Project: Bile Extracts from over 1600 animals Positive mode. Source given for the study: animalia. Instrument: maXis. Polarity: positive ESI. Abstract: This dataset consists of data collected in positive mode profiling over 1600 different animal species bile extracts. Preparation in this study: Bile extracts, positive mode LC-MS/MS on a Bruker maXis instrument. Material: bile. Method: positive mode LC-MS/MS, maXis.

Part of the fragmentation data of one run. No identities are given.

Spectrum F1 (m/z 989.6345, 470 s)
dominant (>20%): [910.6868 / 909.6785 / 907.6639]
intermediate (5-20%): [909.5192 / 908.6675 / 892.6767 / 891.6678 / 475.3360 / 457.3256 / 455.3114]

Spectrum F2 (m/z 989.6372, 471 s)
dominant (>20%): [910.6844 / 909.6788 / 907.6664 / 891.6663 / 457.3282]
intermediate (5-20%): [911.6965 / 911.6666 / 909.5470 / 908.6590 / 455.3099]

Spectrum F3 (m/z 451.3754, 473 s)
dominant (>20%): [451.3714]
intermediate (5-20%): [449.3517 / 449.2894 / 327.0795 / 183.1095]
minor (<5%): [409.2746 / 385.2294 / 341.2729 / 177.1110 / 146.0549]

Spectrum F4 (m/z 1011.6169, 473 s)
dominant (>20%): [1011.6157 / 1009.5999 / 473.3291]
intermediate (5-20%): [935.6901 / 577.2661 / 475.2664 / 471.3375 / 441.3141 / 437.3062 / 399.3313]

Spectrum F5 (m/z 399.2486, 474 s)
dominant (>20%): [399.2444 / 397.2396 / 287.1306]
intermediate (5-20%): [383.3269 / 365.2961 / 301.1379 / 199.1437 / 197.1340 / 157.1004 / 145.1045]

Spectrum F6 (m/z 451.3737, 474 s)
dominant (>20%): [451.3759]
intermediate (5-20%): [449.3566 / 449.2863]
minor (<5%): [448.3183 / 399.3123 / 339.2560 / 164.0525 / 151.1487 / 133.0097 / 96.0933]

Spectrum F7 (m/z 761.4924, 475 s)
dominant (>20%): [400.2533 / 399.2457 / 397.2325 / 386.2383 / 385.2337]
intermediate (5-20%): [398.2384 / 287.1266]
minor (<5%): [401.2526 / 387.2442 / 184.0715]

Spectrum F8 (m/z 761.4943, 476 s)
dominant (>20%): [400.2465 / 399.2482 / 397.2327 / 386.2358 / 385.2314]
intermediate (5-20%): [398.2354 / 387.2339 / 287.1236 / 184.0779]
minor (<5%): [301.1453]

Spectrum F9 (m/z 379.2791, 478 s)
dominant (>20%): [149.0237]
intermediate (5-20%): [379.2771 / 281.1743 / 150.0292]
minor (<5%): [173.1380 / 149.1317 / 143.0830]

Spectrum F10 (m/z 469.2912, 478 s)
dominant (>20%): [469.2891]
intermediate (5-20%): [467.3815 / 467.3263 / 466.5317 / 433.3425 / 400.2585 / 399.2548 / 203.0357 / 145.0997]
minor (<5%): [399.2234]

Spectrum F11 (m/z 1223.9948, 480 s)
dominant (>20%): [441.3317 / 424.3251 / 423.3207]
intermediate (5-20%): [464.3487 / 442.3358]
minor (<5%): [824.6629 / 823.6558 / 443.3369 / 425.3298]

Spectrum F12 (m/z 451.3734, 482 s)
dominant (>20%): [451.3723 / 413.2646]
minor (<5%): [414.2646 / 411.2367 / 339.2457 / 301.1285 / 271.1635 / 207.1078 / 145.0980 / 95.0607]

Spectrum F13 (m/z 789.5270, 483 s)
dominant (>20%): [414.2675 / 413.2645 / 400.2523 / 399.2487]
intermediate (5-20%): [301.1416]
minor (<5%): [415.2684 / 411.2508 / 401.2548 / 287.1244]

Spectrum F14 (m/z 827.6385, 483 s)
dominant (>20%): [452.3787 / 451.3732 / 413.2636 / 357.2772 / 340.2675 / 339.2642]
intermediate (5-20%): [439.3412 / 417.3380 / 399.3256 / 381.3167]

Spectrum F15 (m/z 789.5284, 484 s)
dominant (>20%): [414.2678 / 413.2647 / 400.2528 / 399.2490]
intermediate (5-20%): [301.1396]
minor (<5%): [415.2726 / 401.2589 / 395.3059 / 394.3026]

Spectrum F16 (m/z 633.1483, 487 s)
dominant (>20%): [633.1487]
minor (<5%): [413.2643 / 358.0539 / 357.0676 / 301.0602 / 299.0618 / 287.0122 / 227.0387 / 226.9553 / 225.0425]

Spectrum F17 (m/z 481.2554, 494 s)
dominant (>20%): [441.3346 / 413.2634 / 301.1394 / 189.0131]
intermediate (5-20%): [442.3418 / 415.2740 / 414.2711 / 302.1440 / 208.1920 / 107.0859]

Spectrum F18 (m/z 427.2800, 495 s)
dominant (>20%): [427.2758 / 315.1534]
intermediate (5-20%): [425.3302 / 316.1525 / 315.1078 / 147.0837 / 121.0950]
minor (<5%): [251.1771 / 226.1503 / 97.1012]

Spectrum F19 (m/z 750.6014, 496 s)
dominant (>20%): [414.2680 / 413.2648]
intermediate (5-20%): [415.2723 / 301.1411]
minor (<5%): [226.9538 / 189.0161 / 158.9657]

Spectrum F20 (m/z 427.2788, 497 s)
dominant (>20%): [427.2787 / 301.1470]
intermediate (5-20%): [425.3507 / 409.3274 / 315.1566 / 251.1786 / 189.1644 / 189.1281 / 171.0018 / 125.0583]

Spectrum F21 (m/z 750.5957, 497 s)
dominant (>20%): [414.2662 / 413.2650]
intermediate (5-20%): [301.1417]
minor (<5%): [427.2747 / 415.2697 / 226.9554 / 189.0186 / 184.0712 / 158.9675]

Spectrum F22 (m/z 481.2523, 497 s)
dominant (>20%): [441.3115 / 414.2728 / 413.2685 / 301.1429 / 189.0174]
intermediate (5-20%): [479.3588 / 442.3298 / 442.2841 / 225.1625 / 131.0855]

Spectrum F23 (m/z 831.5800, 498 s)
dominant (>20%): [441.2939 / 427.2805 / 414.2664 / 413.2638]
intermediate (5-20%): [442.2945 / 428.2816 / 405.3285 / 301.1389 / 184.0751]
minor (<5%): [443.3012]

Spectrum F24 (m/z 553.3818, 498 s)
dominant (>20%): [553.3839 / 551.3906 / 475.3376 / 414.2721]
intermediate (5-20%): [476.3321 / 457.3168 / 414.2319 / 413.2578 / 241.0960 / 216.9297]

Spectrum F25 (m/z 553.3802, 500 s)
dominant (>20%): [551.3865 / 476.3403 / 475.3384 / 414.2701]
intermediate (5-20%): [479.3554 / 477.3306 / 474.3187 / 473.3243 / 457.3242 / 417.3057]

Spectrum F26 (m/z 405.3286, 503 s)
dominant (>20%): [405.3244 / 149.0230]
intermediate (5-20%): [403.3524 / 169.0850 / 164.0451 / 150.0251 / 108.0871]
minor (<5%): [368.3043 / 163.0494 / 134.9862]

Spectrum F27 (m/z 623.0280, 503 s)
dominant (>20%): [623.0350 / 558.0182 / 540.0068 / 477.9899 / 455.9840 / 413.9790 / 393.9682]
intermediate (5-20%): [475.9940 / 415.9488 / 331.9550]

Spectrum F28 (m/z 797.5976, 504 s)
dominant (>20%): [428.2874 / 427.2753 / 413.2619 / 407.3138 / 406.3332 / 405.3322 / 393.2902 / 184.0741]
intermediate (5-20%): [441.3022 / 413.2100]

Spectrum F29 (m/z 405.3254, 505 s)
dominant (>20%): [149.0234]
intermediate (5-20%): [403.3023 / 167.0188 / 163.0199 / 150.0285 / 135.0043 / 123.1232 / 121.0285]
minor (<5%): [219.2141 / 106.0665]

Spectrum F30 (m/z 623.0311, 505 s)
dominant (>20%): [623.0264 / 558.0167 / 540.0057 / 477.9871 / 475.9936 / 455.9820 / 393.9641]
intermediate (5-20%): [415.9677 / 331.9519 / 287.9524]

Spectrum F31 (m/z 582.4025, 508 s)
dominant (>20%): [582.4016]
intermediate (5-20%): [580.4320 / 580.3826 / 579.4175 / 579.3544 / 485.3608 / 467.3510 / 174.9554]
minor (<5%): [579.2772 / 413.2686]

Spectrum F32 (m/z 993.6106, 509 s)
dominant (>20%): [993.6033 / 991.5967]
intermediate (5-20%): [991.5280 / 989.5899 / 916.6644 / 915.6835 / 910.6436 / 577.2723 / 575.4230 / 226.9544]

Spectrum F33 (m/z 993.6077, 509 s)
dominant (>20%): [993.6071 / 991.5932]
intermediate (5-20%): [916.6882 / 916.6400 / 915.6758 / 898.6442 / 577.2821 / 455.3027 / 425.3317 / 399.3308]

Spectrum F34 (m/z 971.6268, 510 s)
dominant (>20%): [893.6934 / 892.6635 / 891.6702 / 889.6665 / 476.3461 / 475.3362 / 457.3286]
intermediate (5-20%): [892.5342 / 555.3024 / 226.9541]

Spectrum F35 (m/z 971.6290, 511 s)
dominant (>20%): [893.6874 / 892.6763 / 891.6647 / 555.2896 / 476.3359 / 475.3378 / 457.3285]
intermediate (5-20%): [889.6794 / 873.6690 / 226.9499]

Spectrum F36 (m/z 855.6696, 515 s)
dominant (>20%): [466.3934 / 465.3900]
intermediate (5-20%): [441.2968 / 413.2654]
minor (<5%): [469.3443 / 467.3988 / 465.2740 / 455.3015 / 433.3684 / 414.2651]

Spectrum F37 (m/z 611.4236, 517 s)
dominant (>20%): [611.4197 / 336.9211 / 200.9524]
intermediate (5-20%): [609.4246 / 609.2115 / 540.3766 / 473.3187 / 434.3551 / 283.2468 / 226.9466]

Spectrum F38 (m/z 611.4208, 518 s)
dominant (>20%): [611.4228 / 200.9520]
intermediate (5-20%): [609.4280 / 608.4246 / 539.4088 / 376.2237 / 336.9293 / 284.2552 / 277.1799 / 270.9795]

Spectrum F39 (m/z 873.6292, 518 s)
dominant (>20%): [469.3409 / 465.3852 / 456.3212 / 455.3104 / 441.2931 / 434.3727 / 433.3640 / 427.2806]
intermediate (5-20%): [466.3913 / 442.2955]

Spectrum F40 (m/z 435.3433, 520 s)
dominant (>20%): [435.3452]
intermediate (5-20%): [433.3446 / 323.2186 / 197.1034 / 192.0634 / 185.8952 / 184.8875 / 149.0263 / 98.9775]

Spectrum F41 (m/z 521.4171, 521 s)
dominant (>20%): [521.4159 / 377.2983 / 213.0875]
intermediate (5-20%): [519.3538 / 378.3072 / 299.3550 / 298.3462 / 270.3104]
minor (<5%): [271.3123 / 214.0913]

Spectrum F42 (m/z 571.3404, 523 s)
dominant (>20%): [571.3380]
intermediate (5-20%): [569.4448 / 491.3442 / 489.3659 / 453.3253 / 285.3070 / 283.2496 / 226.9453 / 200.9573 / 135.0031]

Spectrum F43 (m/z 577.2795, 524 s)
dominant (>20%): [577.2748 / 142.9412]
intermediate (5-20%): [575.4847 / 575.4276 / 575.3064 / 575.2574 / 544.4285 / 543.4334 / 441.2933]
minor (<5%): [144.9293]

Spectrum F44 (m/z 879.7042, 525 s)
dominant (>20%): [434.3683 / 433.3625]
intermediate (5-20%): [469.3271 / 435.3666]
minor (<5%): [470.3297 / 433.2381 / 226.9502]

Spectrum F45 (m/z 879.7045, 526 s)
dominant (>20%): [434.3680 / 433.3630]
intermediate (5-20%): [469.3253 / 435.3637]
minor (<5%): [877.6539 / 470.3258]

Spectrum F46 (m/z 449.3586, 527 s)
dominant (>20%): [449.3565 / 149.0227]
intermediate (5-20%): [447.2715 / 447.2004 / 337.2361 / 151.0302 / 150.0308 / 149.9917 / 107.9713]
minor (<5%): [309.1960]

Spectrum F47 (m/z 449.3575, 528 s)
dominant (>20%): [449.3616 / 149.0218]
intermediate (5-20%): [447.3468 / 447.3049 / 337.2280 / 150.0250 / 106.9520]
minor (<5%): [447.2351 / 255.0167]

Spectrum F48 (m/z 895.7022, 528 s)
dominant (>20%): [469.3306 / 450.3618 / 449.3598]
intermediate (5-20%): [479.4012 / 470.3316 / 451.3655 / 226.9519]
minor (<5%): [471.3356 / 447.3418 / 433.3588]

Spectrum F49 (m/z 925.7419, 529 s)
dominant (>20%): [480.4035 / 479.4056]
intermediate (5-20%): [481.3632 / 479.3076 / 470.3319 / 469.3289]
minor (<5%): [483.3390 / 481.4152 / 449.3637 / 378.9102]

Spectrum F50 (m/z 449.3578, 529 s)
dominant (>20%): [449.3543]
intermediate (5-20%): [337.2272 / 149.0232]
minor (<5%): [447.3252 / 338.2362 / 175.9595 / 150.0307 / 150.0085 / 121.0344 / 105.0688]

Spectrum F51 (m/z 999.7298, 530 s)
dominant (>20%): [554.3908 / 553.3887 / 313.1790]
intermediate (5-20%): [555.3901 / 314.1845]
minor (<5%): [556.3881 / 315.1804 / 263.1978]

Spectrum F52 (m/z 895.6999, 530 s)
dominant (>20%): [450.3613 / 449.3593 / 226.9519]
intermediate (5-20%): [553.3840 / 470.3326 / 469.3235 / 158.9668]
minor (<5%): [449.2497 / 433.3760 / 313.1754]

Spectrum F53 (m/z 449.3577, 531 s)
dominant (>20%): [449.3548 / 149.0258]
intermediate (5-20%): [447.3637 / 337.2242]
minor (<5%): [447.2906 / 177.0446 / 167.0370]

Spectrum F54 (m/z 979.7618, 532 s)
dominant (>20%): [554.3870 / 553.3887 / 313.1793]
intermediate (5-20%): [555.3848 / 314.1842 / 263.2004]
minor (<5%): [556.3829 / 553.2516 / 315.1808]

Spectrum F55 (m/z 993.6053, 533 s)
dominant (>20%): [993.6062 / 553.3868]
intermediate (5-20%): [991.6137 / 569.3632 / 554.3961 / 313.1762]
minor (<5%): [569.4000 / 522.2906 / 450.3777 / 314.1803]

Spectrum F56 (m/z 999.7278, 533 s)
dominant (>20%): [554.3915 / 553.3860 / 313.1779]
intermediate (5-20%): [995.6094 / 555.3931 / 553.2944 / 315.1779 / 314.1809 / 263.1931]
minor (<5%): [996.6224]

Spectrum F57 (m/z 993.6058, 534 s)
dominant (>20%): [993.6044]
intermediate (5-20%): [991.5710 / 553.3935 / 313.1760]
minor (<5%): [569.3821 / 569.3529 / 554.3795 / 533.4777 / 532.4783 / 469.3323]

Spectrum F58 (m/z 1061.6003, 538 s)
dominant (>20%): [1061.5887 / 995.6121 / 994.6046 / 993.6099 / 553.3945 / 226.9554]
intermediate (5-20%): [993.3979 / 554.3975 / 313.1835 / 158.9513]

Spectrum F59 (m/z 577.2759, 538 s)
dominant (>20%): [577.2766 / 142.9407]
intermediate (5-20%): [575.4343 / 575.3770 / 575.2632 / 575.2268 / 574.4673 / 104.9975]
minor (<5%): [575.1411 / 160.9466]

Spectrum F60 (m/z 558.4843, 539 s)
dominant (>20%): [558.4778 / 475.3293]
intermediate (5-20%): [555.4485 / 555.4091 / 517.3345 / 315.1790 / 314.1680 / 226.9573 / 216.9205 / 142.9392]
